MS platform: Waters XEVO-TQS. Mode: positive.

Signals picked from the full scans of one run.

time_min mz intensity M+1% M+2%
9.93 70.162 5.3e6 - -
9.93 82.579 4.0e6 - -
9.93 123.094 2.4e6 - -
9.93 67.665 2.2e6 - -
9.93 67.729 2.1e6 - -
9.93 212.189 2.0e6 - -
9.93 561.721 1.9e6 - -
9.93 164.505 1.9e6 - -
9.94 183.323 3.7e6 - -
9.94 112.341 3.4e6 - -
9.94 183.387 2.9e6 - -
9.94 67.857 2.5e6 - -
9.94 68.113 2.4e6 - -
9.96 182.811 4.4e6 - -
9.96 82.707 4.0e6 - -
9.96 182.619 4.0e6 - -
9.96 112.149 4.0e6 - -
9.96 82.515 3.3e6 - -
9.96 280.034 3.0e6 - -
9.96 151.896 2.8e6 - -
9.98 152.984 8.5e6 - -
9.98 83.155 5.4e6 - -
9.98 82.899 4.5e6 - -
9.99 125.334 8.7e6 - -
9.99 182.491 8.6e6 - -
9.99 99.924 7.3e6 - -
9.99 99.988 6.2e6 - -
9.99 100.308 6.1e6 - -
9.99 82.643 5.7e6 - -
9.99 183.003 5.5e6 - -
9.99 69.522 4.9e6 - -
9.99 182.939 4.5e6 - -
9.99 83.219 4.4e6 - -
9.99 122.838 3.4e6 - -
9.99 83.667 3.3e6 - -
9.99 100.372 3.2e6 - -
9.99 182.683 3.1e6 - -
9.99 109.781 2.8e6 - -
9.99 137.175 2.5e6 - -
9.99 110.101 2.3e6 - -
9.99 132.951 2.2e6 - -
9.99 279.970 2.0e6 - -
10.01 124.502 7.4e6 - -
10.01 100.244 6.7e6 - -
10.01 182.555 5.5e6 - -
10.01 83.091 5.0e6 - -
10.01 83.027 5.0e6 - -
10.01 83.347 4.0e6 - -
10.01 112.021 3.9e6 - -
10.01 83.795 3.2e6 - -
10.01 111.509 2.7e6 - -
10.03 124.566 7.8e6 - -
10.03 99.860 7.1e6 - -
10.03 99.732 6.6e6 - -
10.03 99.604 5.2e6 - -
10.03 183.195 4.7e6 - -
10.03 99.540 4.3e6 - -
10.03 182.747 3.9e6 - -
10.03 84.179 3.7e6 - -
10.04 100.052 6.8e6 - -
10.04 69.970 5.5e6 - -
10.04 82.771 4.6e6 - -
10.04 183.259 4.1e6 - -
10.04 148.824 2.4e6 - -
10.04 109.909 2.1e6 - -
10.04 110.165 1.9e6 - -
10.06 125.206 1.0e7 - -
10.06 100.116 7.9e6 - -
10.06 100.180 7.4e6 - -
10.06 99.668 6.0e6 - -
10.06 181.531 5.6e6 - -
10.06 125.398 5.4e6 - -
10.06 182.875 4.8e6 - -
10.06 83.283 4.5e6 - -
10.06 83.923 3.3e6 - -
10.06 165.017 3.0e6 - -
10.06 149.144 2.5e6 - -
10.06 96.084 2.3e6 - -
10.06 125.846 2.1e6 - -
10.06 177.178 2.1e6 - -
10.08 69.842 6.1e6 - -
10.08 183.067 5.3e6 - -
10.08 70.226 5.3e6 - -
10.08 82.963 4.7e6 - -
10.08 112.277 3.6e6 - -
10.08 218.974 2.6e6 - -
10.08 142.999 2.3e6 - -
10.09 183.131 4.4e6 - -
10.09 83.859 3.7e6 - -
10.09 183.451 3.0e6 - -
10.09 96.212 2.6e6 - -
10.09 122.646 2.5e6 - -
10.09 180.762 2.4e6 - -
10.09 125.910 2.0e6 - -
10.11 280.098 2.4e6 - -
10.11 123.798 2.3e6 - -
10.11 55.568 2.1e6 - -
10.13 376.362 2.8e6 - -
10.13 149.016 2.8e6 - -
10.13 375.850 2.4e6 - -
10.13 376.170 2.4e6 - -
10.13 165.145 2.3e6 - -
10.14 123.926 2.6e6 - -
10.14 94.932 2.2e6 - -
10.14 376.106 2.1e6 - -
10.16 109.973 3.4e6 - -
10.16 562.937 3.1e6 - -
10.16 390.891 2.5e6 - -
10.18 390.443 3.9e6 - -
10.18 389.803 2.9e6 - -
10.18 390.315 2.3e6 - -
10.18 164.697 2.2e6 - -
10.18 108.501 2.0e6 - -
10.19 389.675 3.3e6 - -
10.19 180.058 2.4e6 - -
10.19 376.042 2.4e6 - -
10.19 279.778 2.3e6 - -
10.19 218.910 2.2e6 - -
10.19 179.802 2.2e6 - -
10.19 132.567 1.9e6 - -
10.19 94.996 1.9e6 - -
10.21 83.731 3.3e6 - -
10.21 390.059 3.2e6 - -
10.21 389.611 2.8e6 - -
10.21 164.633 2.4e6 - -
10.21 122.582 2.2e6 - -
10.21 57.489 2.2e6 - -
10.21 136.663 2.2e6 - -
10.21 179.866 2.1e6 - -
10.23 135.895 2.2e6 - -
10.23 459.057 2.1e6 - -
10.23 181.211 2.0e6 - -
10.23 109.845 2.0e6 - -
10.24 389.739 3.6e6 - -
10.24 83.987 3.1e6 - -
10.24 135.767 2.4e6 - -
10.24 279.714 2.4e6 - -
10.26 390.251 3.0e6 - -
10.26 280.226 2.2e6 - -
10.28 389.931 5.0e6 - -
10.28 390.123 4.4e6 - -
10.28 390.187 3.6e6 - -
10.28 389.867 3.0e6 - -
10.28 110.037 2.5e6 - -
10.28 390.379 2.5e6 - -
10.28 133.271 2.0e6 - -
10.28 142.743 2.0e6 - -
10.29 58.193 5.9e6 - -
10.29 177.498 5.2e6 - -
10.29 91.091 4.6e6 - -
10.29 178.970 3.2e6 - -
10.29 135.831 2.8e6 - -
10.29 132.823 2.3e6 - -
10.29 180.186 2.2e6 - -
10.29 136.791 2.2e6 - -
10.31 58.001 6.5e6 - -
10.31 389.995 3.2e6 - -
10.31 133.015 2.9e6 - -
10.31 279.906 2.8e6 - -
10.31 181.275 2.4e6 - -
10.31 152.152 2.3e6 - -
10.31 476.274 2.0e6 - -
10.31 136.599 1.9e6 - -
10.33 90.579 4.1e6 - -
10.33 710.021 2.8e6 - -
10.33 179.930 2.7e6 - -
10.33 90.451 2.6e6 - -
10.33 136.535 2.4e6 - -
10.33 279.522 2.4e6 - -
10.34 178.394 5.4e6 - -
10.34 118.485 5.2e6 - -
10.34 57.553 4.5e6 - -
10.34 119.318 4.0e6 - -
10.34 179.162 3.6e6 - -
10.36 119.062 9.0e6 - -
10.36 118.998 8.0e6 - -
10.36 118.934 7.3e6 - -
10.36 118.549 6.7e6 - -
10.36 90.643 4.8e6 - -
10.36 91.219 4.3e6 - -
10.36 109.269 3.1e6 - -
10.36 119.382 2.9e6 - -
10.36 82.643 2.9e6 - -
10.36 179.354 2.4e6 - -
10.36 710.533 2.1e6 - -
10.36 55.568 2.0e6 - -
10.38 177.626 8.5e6 - -
10.38 119.190 7.4e6 - -
10.38 118.806 7.3e6 - -
10.38 709.957 4.3e6 - -
10.38 179.098 3.1e6 - -
10.38 178.842 2.8e6 - -
10.38 710.341 2.8e6 - -
10.38 179.994 2.7e6 - -
10.38 178.714 2.5e6 - -
10.38 55.504 2.4e6 - -
10.38 132.887 2.3e6 - -
10.38 135.767 2.3e6 - -
10.38 151.640 2.2e6 - -
10.39 177.690 1.0e7 - -
10.39 119.126 8.8e6 - -
10.39 178.330 8.0e6 - -
10.39 118.742 7.5e6 - -
10.39 118.870 7.0e6 - -
10.39 118.613 6.6e6 - -
10.39 90.835 5.8e6 - -
10.39 90.771 5.3e6 - -
10.39 178.458 3.7e6 - -
10.39 152.216 2.8e6 - -
10.39 458.865 2.4e6 - -
10.39 84.243 2.3e6 - -
10.41 177.754 9.7e6 - -
10.41 58.129 6.9e6 - -
10.41 58.257 4.7e6 - -
10.41 57.617 4.4e6 - -
10.41 710.469 3.2e6 - -
10.41 178.906 3.1e6 - -
10.41 90.515 3.1e6 - -
10.43 178.266 8.7e6 - -
10.43 709.829 4.0e6 - -
10.43 117.141 2.9e6 - -
10.43 122.774 2.8e6 - -
10.43 148.824 2.5e6 - -
10.43 527.798 2.4e6 - -
10.43 151.576 2.3e6 - -
10.43 95.700 2.1e6 - -
10.43 279.842 2.1e6 - -
10.44 177.562 7.6e6 - -
10.44 90.963 5.1e6 - -
10.44 90.707 5.0e6 - -
10.44 116.693 3.9e6 - -
10.44 67.857 3.6e6 - -
10.44 68.177 3.2e6 - -
10.44 83.859 3.1e6 - -
10.44 709.893 2.7e6 - -
10.44 91.347 2.6e6 - -
10.44 168.217 2.5e6 - -
10.44 67.473 2.2e6 - -
10.44 119.830 2.1e6 - -
10.46 177.882 1.0e7 - -
10.46 226.206 4.6e6 - -
10.46 225.950 4.5e6 - -
10.46 225.886 3.9e6 - -
10.46 67.985 3.6e6 - -
10.46 710.405 2.7e6 - -
10.46 125.526 2.5e6 - -
10.46 148.696 2.4e6 - -
10.46 164.633 2.3e6 - -
10.46 182.939 2.2e6 - -
10.46 528.182 2.1e6 - -
10.48 166.553 9.6e6 - -
10.48 167.449 5.7e6 - -
10.48 90.899 5.1e6 - -
10.48 226.014 5.0e6 - -
10.48 125.910 5.0e6 - -
10.48 125.846 4.9e6 - -
10.48 125.654 4.0e6 - -
10.48 225.694 3.8e6 - -
10.48 225.630 3.6e6 - -
10.48 167.897 3.5e6 - -
10.48 710.277 3.1e6 - -
10.48 125.590 2.7e6 - -
10.48 226.398 2.6e6 - -
10.48 563.129 2.4e6 - -
10.48 68.305 2.2e6 - -
10.48 136.727 2.0e6 - -
10.49 91.027 6.5e6 - -
10.49 119.254 6.1e6 - -
10.49 58.065 5.4e6 - -
10.49 91.155 5.0e6 - -
10.49 226.078 4.8e6 - -
10.49 126.038 4.7e6 - -
10.49 68.113 4.7e6 - -
10.49 125.782 4.6e6 - -
10.49 67.793 4.5e6 - -
10.49 125.718 4.0e6 - -
10.49 126.230 3.9e6 - -
10.49 225.822 3.6e6 - -
10.49 710.149 3.5e6 - -
10.49 226.334 3.4e6 - -
10.49 167.513 3.3e6 - -
10.49 226.270 3.3e6 - -
10.49 68.241 3.1e6 - -
10.49 97.300 3.0e6 - -
10.49 710.085 2.7e6 - -
10.49 119.894 2.7e6 - -
10.49 112.277 2.5e6 - -
10.49 178.522 2.3e6 - -
10.49 279.778 2.0e6 - -
10.51 167.385 7.6e6 - -
10.51 126.102 4.5e6 - -
10.51 139.671 3.2e6 - -
10.51 179.290 3.1e6 - -
10.51 168.025 3.1e6 - -
10.51 225.758 3.1e6 - -
10.51 126.358 2.8e6 - -
10.51 132.951 2.6e6 - -
10.51 709.765 2.2e6 - -
10.51 426.926 1.9e6 - -
10.51 133.143 1.9e6 - -
10.53 57.937 5.8e6 - -
10.53 125.974 4.3e6 - -
10.53 67.665 3.8e6 - -
10.53 67.729 3.8e6 - -
10.53 126.166 3.8e6 - -
10.53 68.049 3.5e6 - -
10.53 67.601 2.8e6 - -
10.53 167.833 2.4e6 - -
10.53 123.222 1.9e6 - -
10.54 167.321 1.1e7 - -
10.54 57.745 5.9e6 - -
10.54 57.681 5.8e6 - -
10.54 57.809 5.4e6 - -
10.54 67.537 3.4e6 - -
10.54 67.921 3.3e6 - -
10.54 563.065 3.1e6 - -
10.54 111.765 2.9e6 - -
10.54 553.720 2.6e6 - -
10.54 167.961 2.2e6 - -
10.54 182.555 2.0e6 - -
10.56 166.681 1.0e7 - -
10.56 226.142 3.9e6 - -
10.56 99.732 3.6e6 - -
10.56 164.761 3.5e6 - -
10.56 179.034 3.4e6 - -
10.56 126.294 3.1e6 - -
10.56 125.462 2.2e6 - -
10.56 164.569 2.2e6 - -
10.56 167.769 1.9e6 - -
10.58 166.617 9.8e6 - -
10.58 178.778 4.3e6 - -
10.58 166.489 3.5e6 - -
10.58 179.226 2.9e6 - -
10.58 553.336 2.6e6 - -
10.58 323.942 2.4e6 - -
10.58 168.089 2.4e6 - -
10.59 118.678 7.2e6 - -
10.59 91.283 4.4e6 - -
10.59 180.698 2.8e6 - -
10.59 279.650 2.1e6 - -
10.59 96.148 2.0e6 - -
10.61 57.873 6.0e6 - -
10.61 151.832 2.8e6 - -
10.61 710.213 2.5e6 - -
10.61 136.663 2.0e6 - -
10.63 117.205 2.7e6 - -
10.63 59.537 2.6e6 - -
10.63 151.768 2.3e6 - -
10.63 563.129 2.2e6 - -
10.63 83.603 2.1e6 - -
10.64 117.269 4.2e6 - -
10.64 164.953 3.1e6 - -
10.64 136.087 2.9e6 - -
10.64 427.054 2.6e6 - -
10.66 520.182 2.9e6 - -
10.66 123.158 2.7e6 - -
10.66 143.127 2.5e6 - -
10.66 123.094 2.3e6 - -
10.68 280.098 3.1e6 - -
10.68 164.825 3.0e6 - -
10.68 165.017 2.8e6 - -
10.68 122.966 2.6e6 - -
10.68 323.814 2.4e6 - -
10.68 279.970 2.2e6 - -
10.68 116.757 2.1e6 - -
10.68 149.080 2.1e6 - -
10.68 180.570 2.1e6 - -
10.68 183.195 2.0e6 - -
10.69 223.966 3.0e6 - -
10.69 136.023 3.0e6 - -
10.69 519.862 2.9e6 - -
10.69 135.767 2.7e6 - -
10.69 223.902 2.7e6 - -
10.69 82.579 2.3e6 - -
10.69 553.848 2.3e6 - -
10.71 117.013 3.6e6 - -
10.71 223.838 2.7e6 - -
10.71 519.734 2.3e6 - -
10.71 279.778 2.2e6 - -
10.71 164.569 2.2e6 - -
10.71 520.054 2.2e6 - -
10.71 108.565 2.0e6 - -
10.73 164.633 3.9e6 - -
10.73 83.731 2.9e6 - -
10.73 165.081 2.9e6 - -
10.73 224.222 2.8e6 - -
10.73 132.823 2.7e6 - -
10.73 148.824 2.1e6 - -
10.73 446.320 2.0e6 - -
10.74 110.037 2.7e6 - -
10.74 180.890 2.2e6 - -
10.74 224.286 2.1e6 - -
10.76 151.832 3.0e6 - -
10.76 177.178 2.2e6 - -
10.78 180.762 3.2e6 - -
10.78 539.959 3.0e6 - -
10.78 540.471 2.8e6 - -
10.78 84.179 2.6e6 - -
10.78 96.020 2.5e6 - -
10.78 133.143 2.4e6 - -
